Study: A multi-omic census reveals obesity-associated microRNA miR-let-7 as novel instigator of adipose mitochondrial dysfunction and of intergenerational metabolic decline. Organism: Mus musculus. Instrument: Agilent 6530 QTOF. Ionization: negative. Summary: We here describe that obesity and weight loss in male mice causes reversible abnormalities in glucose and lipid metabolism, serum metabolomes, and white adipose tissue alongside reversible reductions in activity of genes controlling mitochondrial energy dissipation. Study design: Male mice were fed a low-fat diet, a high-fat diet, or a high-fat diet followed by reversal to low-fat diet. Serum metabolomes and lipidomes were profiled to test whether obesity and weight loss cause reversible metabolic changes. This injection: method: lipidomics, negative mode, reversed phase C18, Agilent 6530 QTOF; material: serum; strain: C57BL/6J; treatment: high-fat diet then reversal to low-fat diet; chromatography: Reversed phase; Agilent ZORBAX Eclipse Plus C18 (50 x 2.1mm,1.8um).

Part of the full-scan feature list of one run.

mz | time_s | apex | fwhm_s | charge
677.452 | 168 | 3.2e3 | 4 | 1
463.208 | 168 | 3.2e3 | 7 | -
459.212 | 168 | 3.0e3 | 5 | 1
401.214 | 168 | 1.8e3 | 7 | -
931.674 | 168 | 1.6e3 | 4 | 1
495.366 | 168 | 1.5e3 | 6 | -
692.412 | 168 | 1.4e3 | 7 | -
759.461 | 168 | 1.3e3 | 7 | -
413.214 | 168 | 1.3e3 | 3 | -
362.446 | 168 | 1.2e3 | 4 | -
511.232 | 168 | 1.2e3 | 3 | -
848.531 | 169 | 1.9e3 | 7 | -
608.247 | 169 | 1.8e3 | 8 | 1
909.468 | 169 | 1.7e3 | 5 | 1
469.260 | 169 | 1.5e3 | 5 | -
851.464 | 169 | 1.4e3 | 5 | 1
875.469 | 169 | 1.3e3 | 5 | -
679.436 | 169 | 1.2e3 | 5 | -
417.314 | 169 | 1.1e3 | 3 | -
573.242 | 169 | 3.1e3 | 7 | 1
769.459 | 169 | 3.0e3 | 5 | 1
689.438 | 169 | 1.6e3 | 5 | -
339.202 | 169 | 1.6e3 | 3 | -
765.232 | 169 | 1.5e3 | 9 | -
655.242 | 169 | 1.4e3 | 7 | -
907.673 | 169 | 1.3e3 | 3 | 1
543.224 | 170 | 1.6e3 | 5 | -
729.452 | 170 | 1.6e3 | 3 | -
419.223 | 170 | 1.2e3 | 4 | -
625.222 | 170 | 1.2e3 | 7 | -
440.230 | 170 | 1.1e3 | 4 | -
763.439 | 170 | 1.1e3 | 5 | -
439.221 | 170 | 3.1e3 | 3 | -
291.199 | 170 | 2.2e3 | 15 | -
461.223 | 170 | 2.1e3 | 6 | -
631.244 | 170 | 1.6e3 | 4 | -
422.140 | 170 | 1.4e3 | 8 | -
253.032 | 170 | 1.4e3 | 21 | -
225.007 | 171 | 1.4e3 | 6 | -
219.005 | 171 | 1.4e3 | 18 | -
668.405 | 171 | 1.2e3 | 3 | -
388.214 | 171 | 2.1e3 | 7 | -
325.183 | 171 | 1.1e3 | 6 | -
269.245 | 172 | 2.7e3 | 10 | -
490.281 | 172 | 1.9e3 | 31 | -
665.418 | 172 | 1.6e3 | 2 | -
335.220 | 172 | 2.1e3 | 43 | -
844.536 | 172 | 1.5e3 | 6 | 1
441.257 | 172 | 1.2e3 | 4 | -
300.011 | 172 | 1.2e3 | 13 | -
431.236 | 173 | 1.8e3 | 4 | -
374.995 | 173 | 1.4e3 | 4 | -
479.372 | 174 | 1.7e3 | 6 | 1
620.999 | 174 | 1.1e3 | 8 | -
421.156 | 174 | 3.1e3 | 12 | -
113.072 | 174 | 2.9e3 | 5 | -
158.938 | 174 | 1.7e3 | 7 | -
493.332 | 174 | 1.3e3 | 6 | -
847.540 | 174 | 1.2e3 | 6 | 1
195.084 | 175 | 1.4e3 | 5 | -
752.495 | 175 | 2.2e3 | 5 | 1
551.031 | 175 | 1.8e3 | 10 | -
423.147 | 175 | 1.6e3 | 8 | -
475.209 | 175 | 1.4e3 | 15 | -
636.422 | 176 | 2.2e3 | 5 | 1
203.029 | 176 | 1.1e3 | 15 | -
508.354 | 176 | 2.5e3 | 7 | 1
624.388 | 176 | 1.3e3 | 5 | -
101.934 | 176 | 1.1e3 | 11 | -
499.172 | 177 | 3.1e3 | 7 | -
101.003 | 177 | 2.0e3 | 28 | -
217.122 | 177 | 1.7e3 | 30 | -
130.944 | 177 | 1.4e3 | 8 | -
574.412 | 177 | 1.4e3 | 7 | 1
269.247 | 177 | 2.5e3 | 14 | -
374.992 | 177 | 1.7e3 | 13 | -
441.249 | 177 | 1.2e3 | 4 | -
709.019 | 177 | 1.2e3 | 8 | -
269.088 | 177 | 1.1e3 | 5 | -
633.035 | 177 | 1.1e3 | 9 | -
155.003 | 178 | 2.1e3 | 13 | -
373.009 | 178 | 1.4e3 | 12 | -
627.016 | 178 | 2.0e3 | 9 | -
197.050 | 178 | 1.7e3 | 31 | -
576.428 | 179 | 2.0e3 | 7 | -
277.191 | 179 | 1.7e3 | 7 | -
687.421 | 179 | 1.6e3 | 3 | 1
325.184 | 179 | 1.3e3 | 24 | -
291.199 | 179 | 2.3e3 | 47 | -
639.454 | 180 | 1.9e3 | 7 | 1
685.432 | 180 | 1.9e3 | 8 | 1
487.227 | 180 | 1.7e3 | 10 | -
557.452 | 180 | 1.7e3 | 6 | -
823.234 | 180 | 1.6e3 | 9 | -
473.273 | 180 | 1.5e3 | 12 | -
735.469 | 180 | 1.4e3 | 7 | -
224.024 | 181 | 2.5e3 | 70 | -
747.251 | 181 | 1.8e3 | 10 | 1
1019.454 | 181 | 1.7e3 | 7 | -
430.157 | 181 | 1.6e3 | 12 | -
721.459 | 181 | 1.2e3 | 6 | -
715.437 | 181 | 1.1e3 | 3 | -
341.110 | 181 | 3.3e3 | 25 | -
596.366 | 181 | 2.9e3 | 5 | -
449.248 | 181 | 2.7e3 | 6 | -
454.119 | 181 | 2.1e3 | 7 | -
597.369 | 181 | 2.0e3 | 6 | 1
253.032 | 181 | 1.9e3 | 26 | -
395.201 | 181 | 1.7e3 | 2 | -
315.191 | 181 | 1.4e3 | 4 | -
675.455 | 181 | 1.3e3 | 3 | 1
381.235 | 181 | 1.3e3 | 3 | -
795.452 | 181 | 1.2e3 | 4 | -
146.972 | 181 | 1.2e3 | 13 | -
803.507 | 181 | 1.2e3 | 4 | -
618.453 | 181 | 1.1e3 | 4 | -
1171.901 | 181 | 1.1e3 | 4 | -
559.202 | 181 | 1.1e3 | 6 | -
116.972 | 182 | 3.2e3 | 32 | -
1051.668 | 182 | 3.1e3 | 4 | 1
887.660 | 182 | 2.8e3 | 4 | 1
422.217 | 182 | 2.2e3 | 7 | -
493.254 | 182 | 2.0e3 | 5 | -
1133.670 | 182 | 1.8e3 | 4 | 1
352.218 | 182 | 1.8e3 | 14 | -
257.369 | 182 | 1.7e3 | 3 | -
319.239 | 182 | 1.7e3 | 4 | -
675.460 | 182 | 1.6e3 | 5 | 1
455.106 | 182 | 1.2e3 | 5 | -
643.230 | 182 | 1.2e3 | 8 | -
377.091 | 182 | 1.2e3 | 25 | -
669.428 | 182 | 1.1e3 | 7 | -
378.101 | 182 | 1.1e3 | 17 | -
1215.673 | 182 | 1.1e3 | 4 | 1
975.681 | 182 | 3.2e3 | 5 | 1
397.244 | 182 | 3.1e3 | 6 | -
276.992 | 182 | 2.9e3 | 79 | -
969.664 | 182 | 2.9e3 | 4 | 1
1176.234 | 182 | 2.6e3 | 6 | 1
937.453 | 182 | 2.4e3 | 6 | 1
479.251 | 182 | 2.2e3 | 6 | 1
405.223 | 182 | 2.1e3 | 8 | -
1057.684 | 182 | 2.1e3 | 5 | 1
375.181 | 182 | 1.9e3 | 10 | -
415.305 | 182 | 1.8e3 | 69 | -
631.431 | 182 | 1.8e3 | 6 | 1
713.437 | 182 | 1.7e3 | 5 | 1
597.360 | 182 | 1.7e3 | 4 | 1
477.199 | 182 | 1.5e3 | 5 | -
335.034 | 182 | 1.4e3 | 25 | -
571.209 | 182 | 1.3e3 | 7 | -
849.439 | 182 | 1.2e3 | 5 | -
118.971 | 182 | 1.2e3 | 23 | -
767.439 | 182 | 1.1e3 | 5 | -
517.217 | 183 | 2.6e3 | 6 | -
401.135 | 183 | 1.9e3 | 44 | -
340.125 | 183 | 1.9e3 | 38 | -
283.038 | 183 | 1.3e3 | 7 | -
482.151 | 183 | 1.2e3 | 24 | -
678.367 | 183 | 1.1e3 | 3 | -
323.220 | 183 | 2.9e3 | 9 | -
943.469 | 183 | 1.8e3 | 6 | -
341.212 | 183 | 1.8e3 | 3 | -
179.056 | 183 | 1.7e3 | 28 | -
531.256 | 183 | 1.6e3 | 8 | -
599.221 | 183 | 1.1e3 | 7 | -
660.235 | 184 | 1.6e3 | 8 | -
403.121 | 184 | 1.3e3 | 32 | -
741.233 | 184 | 2.4e3 | 9 | 1
422.130 | 184 | 1.9e3 | 2 | -
653.213 | 184 | 1.3e3 | 8 | -
469.262 | 185 | 2.1e3 | 5 | -
819.526 | 185 | 1.2e3 | 4 | 1
417.235 | 185 | 1.1e3 | 4 | -
641.416 | 185 | 2.8e3 | 11 | 1
447.346 | 185 | 1.5e3 | 13 | -
311.169 | 185 | 1.3e3 | 6 | -
665.468 | 185 | 1.2e3 | 5 | -
445.331 | 185 | 1.2e3 | 2 | -
309.179 | 186 | 2.7e3 | 11 | -
242.176 | 186 | 1.6e3 | 5 | -
221.004 | 186 | 1.1e3 | 6 | -
509.330 | 187 | 2.2e3 | 5 | -
239.096 | 187 | 2.0e3 | 16 | -
373.014 | 187 | 1.2e3 | 5 | -
589.432 | 187 | 3.2e3 | 10 | -
417.320 | 187 | 3.1e3 | 7 | 1
121.032 | 187 | 1.6e3 | 45 | -
195.083 | 187 | 1.5e3 | 5 | -
759.495 | 187 | 1.5e3 | 4 | 1
655.418 | 187 | 1.2e3 | 13 | -
545.014 | 188 | 2.4e3 | 7 | -
619.387 | 188 | 1.6e3 | 4 | -
620.450 | 188 | 1.5e3 | 3 | -
538.998 | 188 | 1.1e3 | 8 | -
633.037 | 188 | 1.1e3 | 5 | -
551.032 | 188 | 1.9e3 | 8 | -
113.072 | 189 | 2.8e3 | 13 | -
155.004 | 189 | 1.8e3 | 6 | -
627.018 | 189 | 1.8e3 | 7 | -
